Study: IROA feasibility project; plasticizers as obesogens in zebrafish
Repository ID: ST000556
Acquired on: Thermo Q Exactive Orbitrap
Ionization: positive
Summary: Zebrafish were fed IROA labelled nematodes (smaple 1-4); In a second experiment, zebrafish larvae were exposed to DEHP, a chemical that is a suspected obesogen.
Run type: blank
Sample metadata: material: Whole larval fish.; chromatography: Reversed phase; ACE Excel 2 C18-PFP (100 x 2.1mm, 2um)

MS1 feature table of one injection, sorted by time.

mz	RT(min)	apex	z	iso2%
317.172	13.14	1.5e5	1	-
217.122	13.15	1.0e5	1	-
214.253	13.15	1.1e5	1	-
197.153	13.16	1.8e5	1	-
308.279	13.16	2.2e5	1	-
313.233	13.16	2.0e5	1	-
291.253	13.16	1.8e5	1	-
484.382	13.16	6.0e4	1	-
88.076	13.18	1.3e5	-	-
79.018	13.19	1.2e5	-	-
221.117	13.20	5.0e4	1	-
163.075	13.20	7.1e4	1	-
105.033	13.20	5.1e4	-	-
440.358	13.21	8.6e4	1	-
253.179	13.21	7.9e4	1	-
199.169	13.23	1.1e5	1	-
89.506	13.23	5.5e4	-	-
269.209	13.24	1.8e5	1	-
247.226	13.24	1.2e5	1	-
107.049	13.24	8.9e4	-	-
323.160	13.24	4.1e4	-	-
264.253	13.24	4.0e4	-	-
156.042	13.25	1.8e5	-	-
205.122	13.25	8.8e4	1	-
149.059	13.25	7.8e4	1	-
230.248	13.26	2.7e5	1	-
396.332	13.26	1.3e5	1	-
401.288	13.26	4.3e4	1	-
115.075	13.26	4.8e4	-	-
79.018	13.27	1.1e5	-	-
193.123	13.27	4.7e4	1	-
88.076	13.28	1.2e5	-	-
70.013	13.28	1.1e5	-	-
259.189	13.30	7.5e4	1	-
129.055	13.30	3.7e4	-	-
79.018	13.31	1.1e5	-	-
367.172	13.31	6.2e4	1	-
315.195	13.31	4.4e4	-	-
255.232	13.31	4.4e4	-	-
352.304	13.32	1.5e5	1	-
335.279	13.32	9.0e4	1	-
357.261	13.32	6.4e4	1	-
129.070	13.34	5.2e4	-	-
89.506	13.35	5.0e4	-	-
193.123	13.35	4.3e4	1	-
221.117	13.35	1.0e5	1	-
79.018	13.35	9.6e4	-	-
378.213	13.36	6.5e4	1	-
90.507	13.36	4.5e4	-	-
383.166	13.37	2.0e5	1	-
322.271	13.37	3.7e4	1	-
308.279	13.37	1.3e5	1	-
313.234	13.37	1.3e5	1	-
291.253	13.37	1.2e5	-	-
109.522	13.38	1.1e5	-	-
89.507	13.38	4.9e4	-	-
267.172	13.39	1.7e5	1	-
289.154	13.39	4.4e4	-	-
79.018	13.40	9.9e4	-	-
149.059	13.40	8.9e4	-	-
121.028	13.40	4.7e4	-	-
178.568	13.40	8.4e4	2	-
70.013	13.41	1.1e5	-	-
88.076	13.41	1.2e5	-	-
79.018	13.43	8.9e4	-	-
200.201	13.45	1.1e5	1	-
396.332	13.46	1.2e5	1	-
383.165	13.46	4.9e4	1	-
127.111	13.46	3.9e4	-	-
378.212	13.46	6.4e4	1	-
182.190	13.48	4.9e4	-	-
85.101	13.48	4.2e4	-	-
247.226	13.48	8.9e4	1	-
269.209	13.49	1.9e5	1	-
167.142	13.51	5.3e4	1	-
89.506	13.51	4.7e4	-	-
185.153	13.52	1.2e5	1	-
211.169	13.52	4.1e4	-	-
335.279	13.52	2.8e5	1	-
357.261	13.52	2.5e5	1	-
249.184	13.52	9.2e4	1	-
79.018	13.52	9.0e4	-	-
181.064	13.52	3.9e4	-	-
355.224	13.52	5.8e4	1	-
141.071	13.54	4.0e4	-	-
167.034	13.54	3.1e5	1	-
155.070	13.56	7.5e4	-	-
225.148	13.56	3.6e5	1	-
81.521	13.57	3.4e5	-	-
332.148	13.57	4.1e4	-	-
322.293	13.57	3.8e4	1	-
337.103	13.58	3.5e5	1	3
149.059	13.58	1.5e5	1	-
315.122	13.58	5.0e4	1	-
322.271	13.58	8.0e4	1	-
229.143	13.58	7.4e4	-	-
251.124	13.58	4.5e4	-	-
282.279	13.59	7.6e4	1	-
228.269	13.59	2.0e5	1	-
89.506	13.59	4.2e4	-	-
430.886	13.60	8.3e4	1	84
90.507	13.60	4.6e4	-	-
428.891	13.60	4.6e4	-	-
199.169	13.61	1.7e5	1	-
181.159	13.61	4.6e4	-	-
444.307	13.62	8.9e4	1	-
457.302	13.62	6.7e4	1	-
437.205	13.62	6.7e4	1	12
430.292	13.62	4.4e4	-	-
271.227	13.63	7.5e4	1	-
324.286	13.64	2.7e5	1	-
247.226	13.66	3.5e5	1	-
264.253	13.67	1.0e5	1	-
79.018	13.67	7.7e4	-	-
89.507	13.67	3.8e4	-	-
117.070	13.68	4.2e4	-	-
153.127	13.68	3.9e4	-	-
170.097	13.70	4.8e4	-	-
251.128	13.70	5.5e4	-	-
81.521	13.72	2.8e5	-	-
258.279	13.72	2.5e5	1	-
282.279	13.72	7.2e4	1	-
79.018	13.72	8.5e4	-	-
322.271	13.72	7.0e4	1	-
240.232	13.73	9.0e4	-	-
211.206	13.73	5.2e4	1	-
271.227	13.73	7.2e4	1	-
297.242	13.77	7.7e4	-	-
117.070	13.77	5.9e4	-	-
319.223	13.78	5.3e4	1	-
255.232	13.78	4.0e4	1	-
79.018	13.78	7.4e4	-	-
85.076	13.79	5.5e4	-	-
370.201	13.79	4.3e4	1	-
251.070	13.80	2.1e5	1	-
88.076	13.80	1.2e5	-	-
325.144	13.80	1.1e5	1	-
267.195	13.80	7.0e4	1	-
197.096	13.80	5.8e4	1	-
277.178	13.81	4.4e4	-	-
221.117	13.82	7.3e4	1	-
219.175	13.84	9.0e4	1	-
260.201	13.84	4.5e4	1	-
237.184	13.84	4.9e4	1	-
125.060	13.84	3.8e4	-	-
88.076	13.86	1.2e5	-	-
90.507	13.86	3.7e4	-	-
81.521	13.87	2.5e5	-	-
88.076	13.88	1.1e5	-	-
193.158	13.88	3.7e4	-	-
84.058	13.88	3.6e4	-	-
81.521	13.90	2.1e5	-	-
167.055	13.90	1.4e5	-	-
427.068	13.90	8.8e4	-	-
405.263	13.90	8.1e4	1	-
297.081	13.91	2.2e5	1	16
223.063	13.91	1.7e5	-	-
190.071	13.91	1.1e5	-	-
445.254	13.91	1.1e5	1	-
149.045	13.91	8.9e4	-	-
406.139	13.91	8.0e4	1	20
420.155	13.91	5.7e4	-	-
266.150	13.91	3.7e4	-	-
221.153	13.92	7.1e4	1	-
243.135	13.92	5.7e4	1	-
281.247	13.92	4.1e4	1	-
321.239	13.92	3.7e4	1	-
271.227	13.92	5.5e4	-	-
255.232	13.96	6.4e4	1	-
377.266	13.96	4.1e4	1	-
84.058	13.97	3.8e4	-	-
327.251	13.97	5.8e4	1	-
322.294	13.97	5.8e4	1	-
305.267	13.97	5.4e4	1	-
237.184	13.97	5.1e4	1	-
272.257	13.97	4.6e4	1	-
90.507	13.98	3.9e4	-	-
703.215	14.00	5.0e4	-	-
89.506	14.00	3.8e4	-	-
325.144	14.01	1.5e5	1	-
88.076	14.01	1.2e5	-	-
225.221	14.01	4.4e4	1	-
704.212	14.03	3.8e4	1	25
79.018	14.03	6.3e4	-	-
271.227	14.03	5.3e4	1	-
702.215	14.04	7.2e4	-	-
707.166	14.04	5.3e4	-	-
410.348	14.06	7.1e4	1	-
197.153	14.06	4.2e4	1	-
209.154	14.07	1.8e5	1	-
153.091	14.07	1.3e5	1	-
327.076	14.08	9.9e4	1	-
88.076	14.08	1.1e5	-	-
84.058	14.09	3.7e4	-	-
90.507	14.11	3.9e4	-	-
366.320	14.14	2.0e5	1	-
283.224	14.14	1.7e5	1	-
261.242	14.14	1.1e5	1	-
371.277	14.14	8.5e4	1	-
295.226	14.14	4.4e4	1	-
349.294	14.14	9.9e4	1	-
363.220	14.15	2.3e5	1	5
385.201	14.15	3.7e4	-	-
271.227	14.16	4.3e4	1	-
283.262	14.16	5.3e4	1	-
300.290	14.16	5.2e4	-	-
199.169	14.17	9.6e4	1	-
181.159	14.17	3.9e4	-	-
81.521	14.18	1.6e5	-	-
161.096	14.20	2.7e5	1	-
315.135	14.20	2.1e5	1	7
255.232	14.20	8.8e4	1	-
337.211	14.20	6.7e4	-	-
320.221	14.20	4.9e4	-	-
181.086	14.20	4.0e4	-	-
306.205	14.20	9.6e4	1	-
335.234	14.20	7.9e4	1	-
336.215	14.20	6.0e4	-	-
175.112	14.20	4.6e4	-	-
316.320	14.21	6.4e4	1	-
84.058	14.21	4.5e4	-	-
163.075	14.21	3.9e4	-	-
322.293	14.21	2.5e5	1	-
327.250	14.21	1.9e5	1	-
305.267	14.21	1.8e5	1	-
213.185	14.22	6.8e4	1	-
81.520	14.23	1.5e5	-	-
207.174	14.23	3.7e4	-	-
84.044	14.24	4.3e4	-	-
546.400	14.24	4.1e4	1	-
88.076	14.26	1.2e5	-	-
283.262	14.27	1.1e5	1	-
89.507	14.27	3.8e4	-	-
84.058	14.28	3.8e4	-	-
163.075	14.28	1.0e5	1	-
365.135	14.28	1.0e5	1	-
233.190	14.29	1.1e5	1	-
218.153	14.29	9.2e4	-	-
251.200	14.29	5.8e4	1	-
281.247	14.30	3.8e4	-	-
90.977	14.30	1.1e5	-	-
278.269	14.31	1.0e5	1	-
502.372	14.31	5.3e4	-	-
283.224	14.31	3.0e5	1	-
261.241	14.31	2.3e5	1	-
295.227	14.32	3.8e4	1	-
81.520	14.32	1.3e5	-	-
90.507	14.34	3.7e4	-	-
269.246	14.34	2.5e5	1	-
291.229	14.34	1.2e5	1	-
84.058	14.34	4.2e4	-	-
286.272	14.35	5.0e4	1	-
283.262	14.36	7.0e4	1	-
195.174	14.36	5.9e4	1	-
458.346	14.37	9.2e4	1	-
350.303	14.37	4.1e4	-	-
84.058	14.38	4.1e4	-	-
85.076	14.41	5.0e4	-	-
81.520	14.42	1.1e5	-	-
90.507	14.42	4.3e4	-	-
88.076	14.43	1.1e5	-	-
414.322	14.44	1.2e5	1	-
419.278	14.44	5.8e4	1	-
299.200	14.44	3.7e4	1	-
300.290	14.45	6.3e4	1	-
90.507	14.45	3.8e4	-	-
328.320	14.46	6.5e4	1	-
265.252	14.46	5.6e4	1	-
283.262	14.46	2.9e5	1	-
88.076	14.46	1.1e5	-	-
350.303	14.46	1.0e5	1	-
310.309	14.46	8.6e4	1	-
227.200	14.46	5.7e4	-	-
316.321	14.46	5.3e4	-	-
84.058	14.46	3.9e4	-	-
81.520	14.47	9.8e4	-	-
221.153	14.47	6.6e4	1	-
614.483	14.49	6.3e4	1	-
227.128	14.50	4.6e4	-	-
84.058	14.50	4.0e4	-	-
370.295	14.51	1.2e5	1	-
375.251	14.51	8.6e4	1	-
512.413	14.52	3.7e4	1	-
262.143	14.53	3.2e5	1	-
203.107	14.53	1.9e5	1	-
161.096	14.53	6.5e4	-	-
81.520	14.54	9.4e4	-	-
273.184	14.54	6.9e4	1	-
241.215	14.55	4.6e4	1	-
570.456	14.55	1.2e5	1	-
319.283	14.56	4.0e4	-	-
85.076	14.56	6.8e4	-	-
310.309	14.56	8.5e4	1	-
350.303	14.56	7.4e4	1	10
328.320	14.56	4.9e4	1	-
221.153	14.57	1.1e5	1	-
81.521	14.57	9.4e4	-	-
84.058	14.57	4.3e4	-	-
283.262	14.58	2.4e5	1	-
468.388	14.58	7.1e4	1	-
265.252	14.58	4.7e4	-	-
85.076	14.59	6.7e4	-	-
105.033	14.60	3.9e4	-	-
343.153	14.60	2.9e5	1	3
331.223	14.60	5.3e4	1	-
360.180	14.61	1.5e5	1	-
81.520	14.61	9.9e4	-	-
297.241	14.61	9.2e4	1	-
526.430	14.62	1.8e5	1	-
443.238	14.63	8.4e4	1	-
403.247	14.64	1.1e5	-	-
273.206	14.64	9.4e4	1	-
295.188	14.64	5.8e4	1	-
81.521	14.66	8.0e4	-	-
424.364	14.66	1.0e5	1	-
84.058	14.66	4.4e4	-	-
88.076	14.68	1.1e5	-	-
299.257	14.68	1.0e5	1	-
487.357	14.70	5.1e4	1	-
465.378	14.70	4.6e4	1	-
212.053	14.70	4.0e4	-	-
482.405	14.70	3.1e5	1	6
91.054	14.70	6.8e4	-	-
335.124	14.72	3.0e5	1	-
190.050	14.72	6.3e4	-	-
324.217	14.73	5.0e4	1	-
310.200	14.73	4.2e4	-	-
84.058	14.73	3.9e4	-	-
275.258	14.73	1.9e5	1	-
297.240	14.73	1.3e5	1	-
283.262	14.73	5.0e4	1	-
90.507	14.74	3.9e4	-	-
380.335	14.75	1.9e5	1	-
363.308	14.75	8.0e4	1	-
385.291	14.75	7.8e4	1	-
850.251	14.75	4.3e4	-	-
228.269	14.77	8.9e4	1	-
443.335	14.77	1.3e5	1	-
421.353	14.78	7.7e4	1	-
213.185	14.78	4.6e4	1	-
84.058	14.78	4.4e4	-	-
228.232	14.80	1.8e5	1	-
371.100	14.82	3.2e5	1	19
190.071	14.82	2.7e5	-	-
149.045	14.82	1.8e5	-	-
494.173	14.82	5.4e4	1	34
167.055	14.82	2.9e5	-	-
297.081	14.82	2.3e5	1	17
224.063	14.82	6.3e4	-	-
303.253	14.82	6.0e4	1	-
501.087	14.82	3.7e4	1	34
336.309	14.83	2.6e5	1	-
319.283	14.83	1.6e5	1	-
341.265	14.83	1.4e5	1	-
84.058	14.83	4.2e4	-	-
210.221	14.86	4.3e4	1	-
377.324	14.87	2.0e5	1	-
399.308	14.87	1.8e5	1	-
81.521	14.87	6.1e4	-	-
851.251	14.88	4.0e4	-	-
90.507	14.89	3.9e4	-	-
84.058	14.89	4.7e4	-	-
238.198	14.90	8.7e4	-	-
329.210	14.90	4.0e4	-	-
81.520	14.90	6.0e4	-	-
85.076	14.92	8.9e4	-	-
275.258	14.94	2.2e5	1	-
297.239	14.94	1.8e5	1	-
292.284	14.94	1.1e5	1	-
85.076	14.94	6.1e4	-	-
84.058	14.94	4.6e4	-	-
355.280	14.95	2.2e5	1	-
151.096	14.95	5.7e4	-	-
393.200	14.95	4.0e4	-	-
459.244	14.95	3.8e4	-	-
333.299	14.96	2.2e5	1	-
299.257	14.96	1.2e5	1	-
339.289	14.97	3.6e4	1	-
88.076	14.97	1.1e5	-	-
97.076	14.99	6.6e4	-	-
261.185	14.99	7.6e4	1	-
81.520	15.00	5.0e4	-	-
84.058	15.04	4.1e4	-	-
199.169	15.04	2.9e5	1	-
111.117	15.04	1.5e5	1	-
304.248	15.04	4.1e4	1	-
309.203	15.04	3.9e4	-	-
403.231	15.05	1.1e5	1	-
425.215	15.05	4.1e4	1	-
85.076	15.06	9.2e4	-	-
90.977	15.06	9.5e4	-	-
289.273	15.07	1.2e5	1	-
311.255	15.07	1.2e5	1	-
306.299	15.07	9.7e4	1	-
301.215	15.07	6.4e4	1	-
299.257	15.08	9.8e4	1	-
107.070	15.08	4.4e4	-	-
255.232	15.09	4.5e4	1	-
81.520	15.11	4.7e4	-	-
84.058	15.11	4.4e4	-	-
